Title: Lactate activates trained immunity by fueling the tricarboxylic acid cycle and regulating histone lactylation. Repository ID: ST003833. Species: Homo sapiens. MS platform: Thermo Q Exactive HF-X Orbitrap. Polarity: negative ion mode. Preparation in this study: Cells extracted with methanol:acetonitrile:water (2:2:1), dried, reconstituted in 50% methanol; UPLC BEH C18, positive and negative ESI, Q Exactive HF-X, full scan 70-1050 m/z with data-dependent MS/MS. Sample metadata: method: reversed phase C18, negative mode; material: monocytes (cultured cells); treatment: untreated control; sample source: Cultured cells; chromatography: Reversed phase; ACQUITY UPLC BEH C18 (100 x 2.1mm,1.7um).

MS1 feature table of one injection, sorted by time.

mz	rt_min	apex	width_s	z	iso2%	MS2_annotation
240.8712	0.02	1.1e5	33	-	-
208.9351	0.07	8.1e4	3	-	-
208.9350	0.12	7.6e4	26	-	-
190.9289	0.33	1.3e5	17	-	-
172.9583	0.37	2.7e5	2	-	-
172.9584	0.39	2.6e5	2	-	-
172.9584	0.41	2.7e5	4	-	-
172.9584	0.48	2.5e5	4	-	-
190.9289	0.48	1.2e5	11	-	-
238.8705	0.48	6.8e4	5	-	-
289.0682	0.56	1.5e6	3	1	-
271.0576	0.56	7.5e5	3	1	-	C10H11N2O7-
191.0202	0.57	1.9e6	6	-	-	Citric acid, C6H8O7 [M-H]-
399.0108	0.57	3.4e5	5	-	-	C8H17O14P2-
369.0002	0.57	2.7e5	5	1	-	C7H15O13P2-
319.0078	0.57	7.3e4	3	-	-
184.9861	0.60	4.7e6	5	1	-
336.0167	0.60	3.5e6	4	-	-
166.9756	0.60	1.0e6	5	-	-
338.9895	0.60	4.4e5	5	1	2	C6H13O12P2-
154.9756	0.60	2.5e5	5	-	-
275.0180	0.60	1.9e5	5	-	-
174.9475	0.60	1.4e5	5	-	-
176.9364	0.61	1.4e7	4	-	-
259.0227	0.61	1.0e7	4	1	-
229.0122	0.61	3.4e6	5	-	-
366.0273	0.61	1.3e6	4	-	-
319.0442	0.61	9.7e5	4	1	-	C8H16O11P-
300.0495	0.61	5.3e5	3	-	-
174.0413	0.61	5.2e5	5	-	-
369.0439	0.61	3.8e5	4	-	-
199.0016	0.61	3.4e5	5	-	-
152.0028	0.61	3.1e5	6	-	-
224.0238	0.61	3.0e5	4	-	-
314.0193	0.61	2.4e5	5	-	-
182.0134	0.61	1.4e5	5	-	-
211.0017	0.61	1.4e5	5	-	-
168.9913	0.61	1.2e5	4	-	-
228.0283	0.61	1.0e5	8	-	-
222.0082	0.61	6.2e4	4	-	-
273.0001	0.64	9.9e5	4	-	-
195.0514	0.64	8.8e5	5	-	-
216.9289	0.64	6.7e5	5	-	-
168.0436	0.64	4.0e5	5	-	-
324.0943	0.64	3.3e5	3	-	-
228.0647	0.64	3.2e5	5	-	-
245.0436	0.64	1.9e5	4	-	-
280.0123	0.64	8.6e4	5	-	-
236.0215	0.66	4.8e6	4	-	-
191.9954	0.66	4.4e6	8	1	5
256.0500	0.66	3.8e6	4	1	32	C7H14NO7S-
251.9954	0.66	2.7e6	4	-	-
252.0551	0.66	2.5e6	4	1	4	C8H14NO6S-
213.0498	0.66	1.5e6	6	-	-
269.0882	0.66	1.1e6	4	-	-
308.0330	0.66	1.0e6	4	-	-
257.0759	0.66	1.0e6	4	-	-
203.0208	0.66	6.4e5	8	1	-
208.9837	0.66	5.8e5	6	-	-
286.0607	0.66	5.0e5	6	-	-
273.0497	0.66	4.7e5	4	-	-
225.0620	0.66	4.5e5	6	-	-
162.9575	0.66	4.4e5	4	-	-
224.9576	0.66	3.4e5	4	-	-
218.9947	0.66	3.0e5	4	-	-
179.0567	0.66	2.8e5	6	-	-
343.9956	0.66	2.0e5	6	1	-
354.9660	0.66	1.9e5	4	-	-
271.1035	0.66	1.7e5	4	-	-
365.9916	0.66	1.5e5	6	-	-
216.0494	0.66	1.5e5	6	-	-
280.9951	0.66	1.5e5	6	-	-
327.9284	0.66	1.2e5	4	-	-
220.9918	0.66	1.0e5	6	-	-
281.0221	0.66	9.8e4	4	-	-
324.0378	0.66	9.1e4	7	-	-
182.9699	0.66	8.0e4	4	-	-
311.9546	0.66	7.3e4	4	-	-
297.0114	0.66	7.1e4	10	-	-
302.1015	0.66	6.5e4	4	-	-
201.0385	0.68	4.7e6	6	1	-
157.0123	0.68	3.3e6	8	-	-
242.0763	0.68	2.2e6	4	-	-
207.9692	0.68	1.7e6	8	-	-
172.9863	0.68	8.6e5	6	-	-
229.0236	0.68	5.4e5	8	-	-
250.0216	0.68	4.2e5	6	-	-
173.0096	0.68	4.1e5	7	-	-
265.9955	0.68	4.0e5	7	-	-
298.1139	0.68	3.6e5	4	-	-
190.0185	0.68	2.9e5	8	-	-
259.9825	0.68	2.7e5	8	-	-
180.9316	0.68	2.6e5	9	-	-
290.0111	0.68	2.5e5	6	-	-
200.0547	0.68	2.5e5	8	-	-
151.0617	0.68	2.4e5	4	-	-
239.0777	0.68	1.9e5	4	-	-
186.0394	0.68	1.7e5	9	-	-
241.0925	0.68	1.4e5	8	-	-
172.0233	0.68	1.2e5	8	-	-
